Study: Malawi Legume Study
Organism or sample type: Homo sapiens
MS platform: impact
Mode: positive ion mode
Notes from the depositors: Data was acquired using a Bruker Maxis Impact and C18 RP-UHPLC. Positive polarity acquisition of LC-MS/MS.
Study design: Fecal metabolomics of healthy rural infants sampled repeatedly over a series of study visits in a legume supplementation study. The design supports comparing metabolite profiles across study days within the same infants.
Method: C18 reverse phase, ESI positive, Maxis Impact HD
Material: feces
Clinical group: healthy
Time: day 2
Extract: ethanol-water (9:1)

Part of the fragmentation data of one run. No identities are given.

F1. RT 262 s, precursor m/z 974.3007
* 89.0559   100
* 102.0639   30
* 124.0759   25
* 133.0812   78
* 155.0934   29
* 166.0845   13
* 168.1023   12
* 177.1070   54
* 192.0964   10
* 193.1056   10
* 199.1178   16
* 210.1054   10
* 212.1293   10
* 221.1306   28
* 243.1426   21
* 254.1304   10
* 384.9302   10
* 405.2180   10
* 406.2284   10
* 472.2640   15
* 485.3133   10
* 494.9576   10
* 562.8794   12
* 594.3421   15
* 603.4756   10
* 633.1182   13
* 649.0109   10
* 668.3558   11
* 776.0226   13
* 841.4410   10
* 958.2260   11
* 961.6227   10
* 971.7992   11
* 972.1603   13
* 972.3824   11
* 972.5218   15

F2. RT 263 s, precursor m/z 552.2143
* 80.0529   29
* 87.0414   21
* 89.0570   93
* 90.0613   7
* 102.0656   53
* 107.0661   5
* 111.0702   5
* 117.0892   6
* 124.0780   50
* 131.0662   8
* 133.0833   100
* 144.0741   9
* 146.0911   33
* 155.0944   29
* 164.1009   6
* 166.0854   20
* 168.1029   11
* 175.0908   5
* 177.1079   66
* 178.1105   7
* 188.0978   5
* 190.1135   9
* 199.1217   10
* 210.1120   5
* 221.1349   25
* 265.1570   6
* 395.2149   13
* 396.2176   5
* 413.2270   19
* 431.2359   8
* 493.1814   12
* 511.1892   18
* 512.1896   6
* 529.1994   52
* 530.2025   12
* 531.1940   5

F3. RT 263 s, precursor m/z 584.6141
* 80.0521   25
* 87.0412   16
* 89.0572   80
* 90.0606   3
* 102.0652   37
* 107.0683   3
* 111.0697   3
* 115.0728   2
* 117.0886   7
* 124.0778   48
* 131.0667   8
* 133.0826   100
* 134.0855   5
* 144.0741   10
* 146.0901   33
* 155.0962   27
* 164.0986   3
* 166.0868   11
* 168.1030   18
* 175.0900   5
* 177.1085   62
* 178.1103   4
* 188.0997   9
* 190.1160   8
* 199.1211   16
* 210.1124   6
* 212.1279   3
* 219.1124   3
* 221.1339   24
* 232.1265   7
* 243.1458   7
* 251.0748   3
* 265.1588   8
* 283.1667   3
* 309.1844   4
* 437.2251   3

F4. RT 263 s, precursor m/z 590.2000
* 80.0525   25
* 87.0416   18
* 89.0573   92
* 90.0614   4
* 102.0649   46
* 111.0703   6
* 113.0564   3
* 117.0881   11
* 124.0778   49
* 131.0677   8
* 133.0828   100
* 134.0864   6
* 144.0741   13
* 146.0906   43
* 155.0960   18
* 166.0869   11
* 168.1024   20
* 175.0863   8
* 177.1086   60
* 178.1107   5
* 188.0991   12
* 190.1162   10
* 199.0897   4
* 199.1205   19
* 207.0482   3
* 210.1110   5
* 212.1284   3
* 219.1128   6
* 221.1329   20
* 232.1252   6
* 239.1436   3
* 243.1452   8
* 265.1577   9
* 283.1678   3
* 309.1824   3
* 481.2474   3

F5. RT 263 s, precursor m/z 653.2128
* 80.0524   22
* 87.0409   19
* 89.0572   94
* 90.0605   7
* 102.0650   23
* 107.0673   4
* 111.0702   5
* 117.0881   10
* 124.0782   43
* 131.0662   11
* 133.0827   100
* 134.0856   4
* 144.0750   12
* 146.0907   29
* 155.0947   22
* 159.0963   4
* 164.0980   5
* 166.0865   15
* 168.1040   18
* 175.0922   9
* 177.1070   56
* 178.1118   7
* 188.0999   12
* 190.1146   12
* 199.1223   21
* 210.1113   6
* 219.1082   4
* 221.1337   24
* 232.1229   6
* 243.1454   14
* 254.1376   9
* 263.1369   5
* 265.1554   11
* 276.1506   5
* 309.1810   6
* 353.2060   5

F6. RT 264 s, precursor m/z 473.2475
* 80.0529   11
* 89.0582   23
* 91.0738   3
* 102.0673   10
* 123.1133   4
* 124.0829   5
* 133.0901   12
* 135.1166   5
* 139.0502   4
* 143.0623   4
* 146.0890   10
* 149.1248   5
* 161.1297   4
* 168.1065   3
* 174.0690   4
* 177.1201   5
* 188.0993   4
* 195.1343   5
* 196.0807   6
* 207.0897   4
* 209.1510   4
* 221.1339   7
* 222.1228   4
* 222.1596   3
* 247.1685   7
* 262.7999   4
* 274.1941   4
* 275.1991   8
* 293.9337   4
* 302.0220   4
* 318.7673   4
* 343.0930   4
* 357.2128   4
* 357.2745   100
* 358.2802   16
* 375.2852   12

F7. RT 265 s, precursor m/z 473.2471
* 89.0559   4
* 120.0461   4
* 124.0770   6
* 133.0789   6
* 135.1161   8
* 142.0869   3
* 144.0707   4
* 146.0873   11
* 149.1289   6
* 161.1306   14
* 162.1354   4
* 163.1444   7
* 166.0824   3
* 174.0713   4
* 175.1075   4
* 175.1424   9
* 177.1103   5
* 178.1106   4
* 193.1161   4
* 195.1342   4
* 199.1249   5
* 207.1370   5
* 211.1440   4
* 219.9018   4
* 221.1420   4
* 247.1635   6
* 260.1067   4
* 275.1928   5
* 290.2052   3
* 357.2181   4
* 357.2694   100
* 358.2751   28
* 359.2728   7
* 375.2816   12
* 376.2880   11
* 471.1161   5

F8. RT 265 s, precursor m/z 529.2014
* 80.0532   26
* 87.0427   10
* 89.0575   100
* 89.1171   4
* 102.0661   37
* 117.0882   7
* 124.0797   45
* 131.0552   4
* 133.0829   64
* 134.0847   5
* 144.0712   13
* 146.0909   13
* 147.0679   5
* 155.0972   6
* 157.0819   6
* 159.1028   4
* 164.1109   4
* 166.0842   13
* 168.1063   11
* 175.0829   6
* 176.1012   5
* 177.0752   5
* 177.1078   44
* 187.0989   5
* 188.1104   8
* 199.1178   15
* 201.1074   5
* 205.0992   4
* 210.1038   6
* 221.1348   23
* 253.2959   6
* 265.1582   8
* 357.2693   5
* 393.2035   8
* 395.2179   4
* 516.7684   4

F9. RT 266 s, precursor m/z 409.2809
* 127.0726   3
* 131.0914   4
* 133.0971   6
* 135.1137   5
* 136.0788   3
* 136.1198   5
* 141.0901   5
* 145.0970   6
* 149.0980   3
* 149.1302   4
* 159.1127   12
* 160.1184   6
* 161.1266   7
* 162.1157   4
* 171.1144   4
* 175.1372   4
* 193.1192   4
* 199.1396   7
* 213.1561   6
* 263.1924   4
* 294.1084   3
* 319.2354   6
* 320.2326   4
* 327.2559   4
* 337.2458   13
* 338.2511   6
* 343.2547   6
* 355.2073   4
* 355.2526   100
* 356.2544   24
* 357.2577   8
* 373.2096   6
* 373.2603   61
* 374.2580   12
* 391.2721   6
* 392.2638   3

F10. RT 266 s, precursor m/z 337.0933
* 110.0465   4
* 119.0427   4
* 134.0355   3
* 158.9912   2
* 159.0536   4
* 161.1209   3
* 175.0073   4
* 175.1540   5
* 181.0940   3
* 201.1613   3
* 228.8935   7
* 233.8813   3
* 239.1716   5
* 260.1214   4
* 266.9077   4
* 275.1391   4
* 283.1059   4
* 284.0676   5
* 284.1450   5
* 302.0860   7
* 303.0248   3
* 308.9786   3
* 311.0989   3
* 315.1103   5
* 316.6663   4
* 319.2182   6
* 325.1645   5
* 337.0926   100

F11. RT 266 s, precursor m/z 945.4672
* 161.0943   4
* 175.1461   3
* 208.0919   4
* 215.1782   4
* 243.2072   5
* 275.0518   5
* 281.7428   4
* 299.1311   5
* 301.8760   4
* 321.2514   6
* 339.2564   6
* 355.1831   4
* 356.2709   4
* 357.2210   5
* 357.2666   100
* 358.2696   26
* 359.2737   6
* 397.2189   5
* 511.1868   4
* 575.2339   11
* 576.2343   4
* 603.6323   4
* 704.5245   4
* 717.8365   4
* 746.9459   4
* 750.5656   4
* 757.0536   4
* 762.4250   4
* 768.6904   4
* 803.2061   5
* 821.9007   4
* 826.5168   4
* 829.4815   4
* 847.5352   4
* 865.1443   4
* 867.5193   4

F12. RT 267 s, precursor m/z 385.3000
* 85.0252   17
* 101.0577   9
* 105.0692   9
* 107.0857   9
* 111.0686   9
* 119.0748   11
* 135.0789   9
* 144.0979   14
* 157.1000   9
* 158.0999   11
* 159.0876   8
* 160.0751   13
* 161.1281   9
* 163.1460   9
* 169.1232   9
* 175.1456   12
* 180.9950   9
* 187.1444   8
* 190.1659   13
* 197.1230   9
* 229.1850   19
* 230.1950   14
* 237.1607   12
* 238.0442   11
* 243.2126   15
* 286.9807   10
* 303.1219   9
* 303.1741   9
* 304.0658   9
* 349.2794   11
* 354.1410   10
* 355.0888   12
* 357.9991   9
* 368.3040   11
* 383.2574   9
* 385.3051   100

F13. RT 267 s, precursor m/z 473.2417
* 84.0413   4
* 98.9684   8
* 135.1161   4
* 149.0854   6
* 149.1281   10
* 161.1283   12
* 175.1466   14
* 180.0911   6
* 184.9798   5
* 188.1030   7
* 195.1428   6
* 200.9981   4
* 203.1753   5
* 215.1696   6
* 221.1732   6
* 229.2109   7
* 232.9951   7
* 233.0709   5
* 239.1759   5
* 242.1067   5
* 247.1671   7
* 272.1144   4
* 275.0866   5
* 275.1989   9
* 289.2265   5
* 290.2147   7
* 292.9022   5
* 327.2161   5
* 357.2711   100
* 358.2739   16
* 359.2809   15
* 360.3008   6
* 375.2806   15
* 391.0874   5
* 431.0944   6
* 462.3806   7

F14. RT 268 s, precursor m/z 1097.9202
* 87.0455   9
* 102.0668   14
* 146.0942   15
* 173.1092   9
* 202.0924   8
* 214.1297   11
* 283.1086   10
* 287.1659   9
* 288.0826   10
* 293.1669   9
* 310.1969   10
* 312.1720   9
* 337.1045   9
* 373.0880   10
* 385.2461   9
* 389.3776   10
* 397.2623   9
* 436.7086   11
* 524.9390   9
* 530.9583   9
* 618.1578   10
* 627.2096   9
* 632.5923   12
* 633.2372   9
* 641.2665   10
* 678.2266   11
* 878.3236   18
* 879.3382   16
* 947.8134   9
* 959.3479   9
* 976.8823   9
* 1007.2257   9
* 1028.4845   10
* 1028.7872   11
* 1047.8903   13
* 1097.9165   100

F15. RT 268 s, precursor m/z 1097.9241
* 121.0812   12
* 136.0728   12
* 180.0091   12
* 193.0901   14
* 227.0461   15
* 264.0777   11
* 270.0910   11
* 293.1755   18
* 353.1122   11
* 354.2096   11
* 469.5539   13
* 473.1347   11
* 488.1057   11
* 493.0761   12
* 520.9669   12
* 543.9631   14
* 704.0732   12
* 763.4332   14
* 779.0242   12
* 781.2883   13
* 837.6725   11
* 878.3061   21
* 879.3438   17
* 881.3097   11
* 887.0652   12
* 1017.3008   12
* 1050.0200   11
* 1051.0701   12
* 1053.8174   11
* 1065.0669   11
* 1079.9180   12
* 1093.3110   13
* 1095.3348   11
* 1095.5931   15
* 1095.9453   15
* 1097.9125   100

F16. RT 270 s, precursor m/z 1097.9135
* 155.0425   12
* 221.0893   9
* 255.0474   12
* 263.1014   13
* 325.0919   8
* 348.1517   11
* 362.0558   9
* 363.9296   8
* 364.8722   8
* 398.0814   8
* 438.1149   10
* 458.6846   11
* 513.2170   9
* 560.1826   11
* 565.1553   13
* 571.1428   9
* 583.4401   13
* 622.0164   11
* 633.2494   9
* 663.0055   9
* 680.4564   12
* 734.8770   10
* 748.2294   12
* 878.3519   14
* 929.3029   10
* 940.2766   9
* 952.3585   9
* 977.6156   11
* 1016.3845   9
* 1023.8834   9
* 1051.0656   9
* 1055.3936   8
* 1068.4767   16
* 1091.4388   10
* 1093.2871   9
* 1097.9209   100

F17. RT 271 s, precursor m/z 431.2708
* 122.0611   3
* 131.0135   3
* 135.1098   5
* 144.0670   3
* 154.9404   3
* 162.9867   4
* 185.0935   3
* 187.8813   3
* 194.0086   3
* 199.1460   6
* 204.1385   4
* 207.1127   3
* 228.1707   4
* 231.9877   4
* 244.8909   4
* 245.1332   4
* 253.1924   3
* 259.1198   4
* 273.1159   5
* 275.0910   3
* 279.9729   3
* 284.2178   5
* 314.1454   5
* 328.6915   4
* 339.0067   4
* 339.2779   4
* 341.9828   5
* 350.8857   3
* 353.2839   3
* 359.2371   3
* 379.3149   4
* 381.3108   3
* 393.2020   3
* 397.1949   3
* 407.0526   6
* 431.2698   100

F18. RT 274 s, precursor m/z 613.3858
* 80.0550   16
* 87.0455   13
* 89.0571   30
* 109.0971   11
* 124.0792   32
* 133.0864   61
* 146.0927   29
* 163.1416   14
* 175.1458   13
* 177.1100   54
* 197.1081   11
* 202.0438   10
* 203.1789   15
* 215.1761   11
* 265.1465   11
* 283.2425   10
* 315.2841   10
* 366.3386   14
* 383.3245   100
* 384.3326   22
* 401.2921   10
* 401.3357   58
* 402.3396   22
* 408.1238   12
* 419.3539   52
* 420.3492   13
* 454.5352   9
* 534.2794   16
* 536.3787   10
* 541.3466   15
* 559.3495   18
* 577.3604   20
* 578.3673   15
* 583.2488   12
* 595.3868   10
* 610.7772   17

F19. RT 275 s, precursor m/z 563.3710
* 89.0576   5
* 102.0644   2
* 124.0786   4
* 131.0507   2
* 133.0831   9
* 139.0488   2
* 145.0155   2
* 161.1228   2
* 168.0995   2
* 177.1100   12
* 180.1120   2
* 188.0862   2
* 195.0896   2
* 199.1220   2
* 207.0514   2
* 212.1212   2
* 215.1730   2
* 217.1201   2
* 231.0210   2
* 238.9969   2
* 254.1348   2
* 259.1627   2
* 267.9652   2
* 276.1530   2
* 316.3870   2
* 343.4199   2
* 390.3709   2
* 423.0441   2
* 443.2947   2
* 457.1988   2
* 500.9485   2
* 514.8113   2
* 520.2244   2
* 561.2672   3
* 561.4252   2
* 563.3683   100

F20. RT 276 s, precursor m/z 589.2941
* 89.0568   16
* 124.0788   17
* 133.0844   23
* 144.0771   7
* 146.0928   14
* 156.1012   8
* 166.0888   17
* 168.1055   16
* 173.0467   8
* 174.0767   7
* 177.1137   16
* 179.0912   7
* 180.1005   100
* 181.1057   15
* 221.1344   22
* 249.1720   7
* 265.1600   12
* 267.8089   8
* 301.1530   90
* 302.1433   15
* 303.1664   10
* 343.1652   48
* 344.1662   19
* 371.2168   7
* 415.3072   7
* 418.7954   7
* 432.1276   8
* 464.1974   7
* 465.2274   10
* 466.2275   21
* 467.2274   14
* 478.0057   7
* 488.0786   8
* 581.5698   10
* 587.2743   14
* 589.2939   20

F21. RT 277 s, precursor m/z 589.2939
* 89.0586   10
* 124.0778   6
* 133.0835   6
* 145.0773   4
* 146.0926   5
* 150.1789   4
* 151.9632   4
* 164.0705   11
* 167.8730   4
* 174.0634   5
* 177.1126   9
* 180.1006   100
* 181.1049   6
* 183.8491   4
* 190.1244   4
* 204.7884   4
* 214.1040   4
* 278.9605   4
* 283.1399   4
* 301.0991   5
* 301.1514   98
* 302.1524   15
* 303.1671   33
* 304.1743   10
* 343.1643   23
* 344.1640   11
* 413.1198   4
* 415.2693   4
* 466.2265   25
* 467.2217   4
* 512.2900   4
* 529.1893   3
* 567.5960   4
* 576.6190   4
* 584.2698   3
* 589.2924   15

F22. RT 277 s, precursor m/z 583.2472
* 87.0424   6
* 89.0573   16
* 102.0661   5
* 111.0746   6
* 124.0808   8
* 133.0855   14
* 137.0631   5
* 146.0883   13
* 155.0973   8
* 164.1098   7
* 166.0867   5
* 177.1115   10
* 183.0861   5
* 188.1003   7
* 199.1230   10
* 227.1183   9
* 268.1202   5
* 269.1282   4
* 271.1044   5
* 285.1181   6
* 295.1029   6
* 297.0718   6
* 297.1198   100
* 298.1191   5
* 299.1313   8
* 313.8292   5
* 335.8534   5
* 343.1634   6
* 350.0797   5
* 421.1972   6
* 462.1990   5
* 467.2327   5
* 508.1752   5
* 517.9562   5
* 545.5587   5
* 583.2480   87

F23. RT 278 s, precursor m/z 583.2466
* 87.0273   3
* 89.0577   11
* 124.0830   8
* 131.0651   5
* 133.0844   15
* 144.0752   3
* 146.0929   5
* 149.0942   3
* 155.0964   3
* 177.0560   3
* 177.1098   7
* 221.1364   4
* 232.1267   4
* 240.1287   3
* 254.1081   3
* 259.9441   3
* 265.1346   3
* 269.1281   2
* 284.1275   3
* 297.1226   44
* 298.1265   8
* 299.1393   9
* 322.7585   3
* 338.7683   3
* 435.1537   3
* 449.1878   3
* 462.2027   3
* 465.1617   3
* 507.4510   3
* 523.2193   4
* 528.4368   3
* 565.2214   3
* 571.4200   3
* 573.9681   3
* 581.6411   3
* 583.2466   100

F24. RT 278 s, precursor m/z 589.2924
* 89.0585   19
* 122.0582   6
* 124.0581   6
* 124.0753   7
* 133.0848   17
* 135.1064   5
* 163.0977   5
* 164.0722   21
* 177.1111   18
* 180.1001   94
* 181.1033   30
* 199.1147   6
* 207.0521   5
* 208.1093   5
* 212.1374   9
* 222.0456   6
* 243.1388   7
* 266.9681   6
* 292.1656   6
* 301.1514   100
* 302.1548   24
* 303.1637   24
* 304.1661   6
* 330.7292   6
* 343.1646   18
* 344.1646   23
* 347.7845   7
* 464.0893   6
* 466.2322   20
* 467.2293   10
* 468.2396   7
* 469.2457   10
* 511.1674   6
* 520.9001   7
* 584.0352   6
* 589.2867   8

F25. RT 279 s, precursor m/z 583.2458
* 89.0584   10
* 102.0745   3
* 113.0543   3
* 124.0815   3
* 133.0863   7
* 134.0877   4
* 142.0932   3
* 144.0752   6
* 146.0902   6
* 166.0854   4
* 177.1131   5
* 179.1154   3
* 207.0528   4
* 209.1086   3
* 238.1070   4
* 243.1178   3
* 250.1390   3
* 254.1465   4
* 269.1282   3
* 271.1123   3
* 297.1177   38
* 298.1251   5
* 299.1403   7
* 316.1407   3
* 331.1692   3
* 357.2744   3
* 421.1690   3
* 428.6875   3
* 451.2412   3
* 469.1806   3
* 510.2130   3
* 538.2508   3
* 540.2382   3
* 558.2558   3
* 581.3245   3
* 583.2468   100

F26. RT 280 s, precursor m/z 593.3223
* 89.0584   19
* 102.0681   14
* 113.0631   9
* 124.0729   7
* 130.0848   7
* 133.0853   19
* 139.0762   7
* 141.0189   7
* 155.1011   13
* 164.0701   7
* 180.0990   86
* 181.1015   14
* 190.9533   8
* 235.7941   11
* 297.1266   8
* 301.1457   25
* 302.0734   6
* 302.1601   18
* 303.1669   100
* 304.1681   12
* 309.1979   6
* 327.1889   6
* 337.0409   7
* 343.1582   14
* 344.1668   12
* 345.1699   7
* 383.3290   15
* 397.2174   6
* 409.1572   7
* 467.2332   11
* 468.2408   18
* 551.6420   8
* 553.2258   7
* 555.2585   8
* 591.3127   32
* 591.4436   7

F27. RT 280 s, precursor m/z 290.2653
* 118.0862   9
* 131.0887   7
* 176.9911   10
* 183.8954   8
* 223.0061   7
* 235.0754   6
* 242.2430   13
* 243.2440   19
* 254.1232   6
* 260.0675   9
* 269.7805   7
* 272.9544   9
* 290.2689   100

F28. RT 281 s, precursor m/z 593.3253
* 80.0456   8
* 82.0307   10
* 89.0585   35
* 102.0640   20
* 133.0863   27
* 146.0890   10
* 155.0968   10
* 168.1087   9
* 177.1102   20
* 179.0959   9
* 180.1000   100
* 181.1025   36
* 184.0186   9
* 199.1359   10
* 211.9102   9
* 229.1584   9
* 265.1654   9
* 282.9911   11
* 301.1514   34
* 303.1673   62
* 304.1694   17
* 311.0918   9
* 323.8376   9
* 343.1564   26
* 354.6782   11
* 383.3339   17
* 401.3398   12
* 468.2500   15
* 469.2444   23
* 490.5829   8
* 502.0859   9
* 508.5271   9
* 554.7165   12
* 555.2758   12
* 580.8090   8
* 593.3196   30

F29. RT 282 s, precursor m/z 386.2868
* 81.0690   6
* 85.0279   18
* 95.0819   8
* 97.0904   7
* 109.0995   9
* 111.1147   6
* 133.1041   7
* 136.0543   6
* 144.0841   6
* 144.0993   7
* 147.1181   6
* 165.1631   8
* 168.8595   6
* 177.1647   6
* 207.1794   9
* 212.0375   6
* 238.0250   6
* 240.1193   6
* 252.1059   8
* 267.1575   5
* 271.2492   9
* 279.9161   10
* 285.0676   6
* 292.1306   8
* 300.1366   8
* 320.0568   7
* 325.2112   6
* 343.1009   8
* 348.4226   8
* 363.9868   8
* 367.3329   12
* 369.8864   6
* 384.2690   14
* 384.3147   6
* 384.3492   9
* 386.2852   100

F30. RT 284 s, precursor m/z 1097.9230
* 119.0467   8
* 151.0990   8
* 195.0194   8
* 203.0543   7
* 213.1565   8
* 227.0423   9
* 235.0603   7
* 237.8334   9
* 254.0529   7
* 293.1440   9
* 357.2662   13
* 361.2102   11
* 364.1656   10
* 380.1515   7
* 452.1347   7
* 510.1392   9
* 531.1584   10
* 593.5952   10
* 594.1522   8
* 657.2897   7
* 671.3907   8
* 712.2145   8
* 721.9608   7
* 746.2191   8
* 757.3362   9
* 773.2617   8
* 788.3636   7
* 791.3320   7
* 792.9033   9
* 878.3369   14
* 885.7158   8
* 936.9464   7
* 942.4493   11
* 1015.4610   7
* 1095.6075   8
* 1097.9115   100
